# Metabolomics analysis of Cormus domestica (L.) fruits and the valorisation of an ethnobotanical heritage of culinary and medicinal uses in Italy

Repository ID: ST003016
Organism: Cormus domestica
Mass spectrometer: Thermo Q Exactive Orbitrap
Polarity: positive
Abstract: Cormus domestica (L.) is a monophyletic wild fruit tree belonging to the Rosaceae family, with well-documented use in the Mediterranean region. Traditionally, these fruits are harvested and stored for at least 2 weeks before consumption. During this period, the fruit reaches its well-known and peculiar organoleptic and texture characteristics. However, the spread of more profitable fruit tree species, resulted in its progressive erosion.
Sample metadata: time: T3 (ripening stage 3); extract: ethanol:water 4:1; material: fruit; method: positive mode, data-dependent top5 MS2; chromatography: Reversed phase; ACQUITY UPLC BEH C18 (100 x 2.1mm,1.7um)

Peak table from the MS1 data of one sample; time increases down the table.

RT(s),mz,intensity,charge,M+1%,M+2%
135,153.0546,5.0e5,-,-,-
138,102.9702,3.5e6,-,-,-
138,141.9585,4.5e6,1,3,-
138,159.9691,1.8e6,-,-,-
138,113.9636,1.6e6,-,-,-
138,182.0290,8.9e5,-,-,-
138,167.9633,8.1e5,-,-,-
138,169.9601,5.1e5,-,-,-
139,311.0738,3.1e6,1,14,-
139,289.0918,7.8e5,-,-,-
142,183.0625,8.5e5,-,-,-
144,197.0781,7.3e5,-,-,-
145,141.9585,4.0e6,-,-,-
145,148.9758,9.7e5,-,-,-
148,339.1051,4.2e6,1,16,-
148,137.0597,3.3e6,1,8,-
148,334.1496,7.2e5,-,-,-
148,355.0792,5.4e5,-,-,-
149,247.0125,5.1e5,-,-,-
150,116.9858,5.2e6,-,-,-
150,149.0025,2.1e6,-,-,-
150,181.9871,1.8e6,-,-,-
150,162.9586,8.1e5,-,-,-
151,102.9702,3.4e6,-,-,-
151,323.0738,1.2e6,1,17,-
151,127.0752,5.5e5,-,-,-
153,355.0999,1.4e6,1,15,-
153,183.0988,1.1e6,-,-,-
153,203.1390,7.3e5,-,-,-
153,171.0655,6.6e5,-,-,-
154,146.0600,9.4e5,-,-,-
155,127.0751,5.7e5,-,-,-
155,148.9758,8.2e5,-,-,-
156,116.9859,5.7e6,1,3,-
156,178.1226,1.7e6,1,11,-
156,239.0888,6.1e5,-,-,-
157,222.1488,2.3e6,1,14,-
157,158.9630,2.0e6,-,-,-
157,127.0752,7.5e5,-,-,-
158,104.9633,2.5e6,-,-,-
158,153.0546,6.0e5,-,-,-
158,142.0862,5.7e5,-,-,-
159,220.1179,6.5e6,1,8,-
159,134.9964,3.7e6,-,-,-
159,140.0681,2.6e6,-,-,-
159,242.0998,2.4e6,-,-,-
159,119.0189,2.0e6,-,-,-
159,157.0834,1.6e6,-,-,-
159,122.9738,9.6e5,-,-,-
159,209.0782,5.4e5,-,-,-
160,353.0843,4.0e6,1,15,-
160,169.0496,2.3e6,1,9,-
160,348.1288,1.6e6,1,15,-
160,181.0466,6.0e5,-,-,-
163,139.0753,8.5e5,-,-,-
163,359.1312,7.6e5,-,-,-
164,182.0785,7.5e5,-,-,-
164,151.0364,6.7e5,-,-,-
164,329.1207,6.0e5,-,-,-
165,116.9858,6.3e6,-,-,-
166,323.1101,2.6e6,1,14,-
166,339.0840,7.4e5,-,-,-
167,127.0752,6.0e5,-,-,-
167,216.0865,5.4e5,-,-,-
168,211.0939,2.8e6,1,9,-
168,231.0837,1.2e6,-,-,-
168,240.1804,8.0e5,-,-,-
168,171.0999,6.3e5,-,-,-
168,123.0997,5.5e5,-,-,-
168,217.1044,2.9e6,1,8,-
169,195.1227,1.6e6,-,-,-
169,243.1202,1.5e6,-,-,-
169,234.1698,8.0e5,-,-,-
170,372.1288,2.6e6,1,18,-
170,398.1444,7.1e5,-,-,-
170,157.0496,6.2e5,-,-,-
171,370.1130,4.1e6,1,18,-
171,194.1175,2.1e6,-,-,-
171,179.0337,1.7e6,-,-,-
171,193.0706,1.3e6,-,-,-
171,171.1017,7.3e5,-,-,-
171,138.0913,7.2e5,-,-,-
171,391.0422,6.1e5,-,-,-
171,124.0756,5.0e5,-,-,-
172,136.1120,2.2e6,1,9,-
172,116.9858,5.8e6,-,-,-
172,318.1548,1.9e6,-,-,-
172,345.1304,5.9e5,-,-,-
173,183.0989,4.8e6,1,7,-
174,143.1066,1.6e6,-,-,-
174,161.1171,1.1e6,-,-,-
174,206.1750,8.8e5,-,-,-
174,222.1123,6.5e5,-,-,-
174,107.0854,5.2e5,-,-,-
175,439.0547,1.2e6,-,-,-
175,232.1541,7.8e5,-,-,-
175,347.1314,6.6e5,-,-,-
175,213.0729,5.6e5,-,-,-
176,135.0439,5.1e6,1,7,-
176,393.0580,2.9e6,1,18,-
